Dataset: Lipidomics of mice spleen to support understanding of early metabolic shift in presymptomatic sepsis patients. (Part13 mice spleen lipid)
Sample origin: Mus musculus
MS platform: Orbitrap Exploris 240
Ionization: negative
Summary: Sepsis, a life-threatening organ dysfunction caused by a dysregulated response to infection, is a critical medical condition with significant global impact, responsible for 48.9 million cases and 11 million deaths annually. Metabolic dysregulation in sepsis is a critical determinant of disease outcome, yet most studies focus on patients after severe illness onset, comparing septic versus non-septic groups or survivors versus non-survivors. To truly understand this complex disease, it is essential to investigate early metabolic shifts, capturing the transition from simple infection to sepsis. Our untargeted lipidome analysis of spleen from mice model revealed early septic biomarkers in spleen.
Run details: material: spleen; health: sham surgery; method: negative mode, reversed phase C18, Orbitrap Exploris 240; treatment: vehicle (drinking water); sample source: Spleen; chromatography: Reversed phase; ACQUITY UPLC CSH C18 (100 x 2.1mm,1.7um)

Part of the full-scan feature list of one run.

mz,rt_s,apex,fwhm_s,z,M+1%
203.087,836,1.4e6,4,-,-
241.056,836,1.3e6,3,-,-
1239.279,837,7.4e6,4,1,77
1025.161,837,5.8e6,4,1,88
567.088,837,2.7e6,3,1,51
845.675,837,2.4e6,5,1,58
1097.200,837,1.4e6,4,1,90
1326.171,837,1.3e6,6,1,109
1274.306,837,1.1e6,3,1,90
1115.211,837,1.2e7,4,1,97
1339.194,837,1.4e6,6,1,77
1337.196,837,1.4e6,6,-,-
1055.245,842,4.9e6,5,1,104
1157.166,842,1.5e6,8,1,106
461.116,842,1.5e6,3,1,38
1085.128,842,1.9e6,8,1,101
1091.221,842,1.2e6,5,1,103
1169.237,843,1.9e6,5,1,99
1093.220,843,1.5e6,5,1,77
1025.161,847,3.0e6,7,1,99
1119.209,847,1.2e6,6,1,54
842.672,849,1.6e6,4,1,57
1085.128,850,1.5e6,4,1,99
1205.261,851,1.6e6,10,1,113
1402.183,851,1.8e6,6,1,92
1413.220,851,1.4e6,6,-,-
1411.216,851,1.3e6,7,-,-
1321.328,852,5.1e7,3,1,131
223.028,852,1.8e7,3,-,-
239.060,852,8.6e6,3,-,-
313.078,852,8.3e6,3,1,21
1313.298,852,6.2e6,4,1,87
1311.298,852,4.0e6,4,1,114
1338.319,852,2.5e6,4,1,126
1390.314,852,2.5e6,4,-,-
224.027,852,2.3e6,3,1,9
297.047,852,2.1e6,3,1,21
225.025,852,1.8e6,3,-,-
1389.313,852,1.7e6,5,-,-
743.139,852,1.5e6,5,1,61
240.058,852,1.2e6,3,1,11
1391.303,853,3.8e6,5,1,89
202.079,853,2.6e6,4,1,10
387.097,853,1.7e6,3,1,28
859.690,853,6.3e6,5,1,53
927.677,853,1.4e6,5,1,51
1412.215,854,1.7e6,6,-,-
1248.219,856,1.6e6,9,1,103
1158.168,856,1.3e6,5,-,-
1247.219,856,1.3e6,10,-,-
1268.175,859,1.3e6,4,1,81
692.619,863,2.5e7,4,1,47
682.591,863,8.1e6,4,1,48
709.609,863,5.8e6,4,1,45
760.607,863,4.4e6,3,1,47
705.597,863,1.2e6,4,1,47
666.604,864,3.7e6,3,1,46
856.687,865,4.7e6,4,1,59
846.659,865,1.3e6,4,1,56
924.675,865,1.3e6,4,1,51
1217.134,866,1.2e6,10,-,-
1395.347,867,3.1e7,3,1,129
223.028,867,1.4e7,3,-,-
239.060,867,6.6e6,3,-,-
313.078,867,3.5e6,3,1,20
1386.319,867,3.4e6,4,1,135
1465.322,867,2.4e6,5,1,103
1385.319,867,2.3e6,4,-,-
1412.335,867,2.0e6,4,1,117
224.027,867,1.5e6,3,1,11
297.047,867,1.3e6,3,-,-
225.025,867,1.3e6,4,-,-
1476.206,869,1.4e6,7,1,103
239.060,880,3.3e6,3,-,-
1469.367,881,1.5e7,3,1,139
223.028,881,8.1e6,3,-,-
313.078,881,1.9e6,3,1,25
1459.337,881,1.5e6,3,1,141
224.027,881,1.2e6,3,1,9
1157.167,892,1.3e6,6,1,109
223.028,893,4.3e6,3,-,-
694.635,894,2.9e6,4,1,48
223.028,904,2.6e6,3,-,-
1447.964,913,2.9e6,5,1,91
223.028,915,1.8e6,4,-,-
223.028,925,1.2e6,4,-,-
1449.980,927,1.7e6,5,1,92
248.960,1261,2.1e6,8,1,4
452.922,1261,1.4e6,7,1,10
384.935,1261,1.4e6,7,1,8
588.897,1261,1.4e6,5,1,13
520.910,1261,1.3e6,7,1,10
316.948,1262,1.9e6,7,1,6
362.941,1262,1.3e6,7,1,19
235.926,1268,1.3e6,11,1,6
249.978,1268,1.2e6,3,1,6
249.978,1295,1.2e6,3,1,7
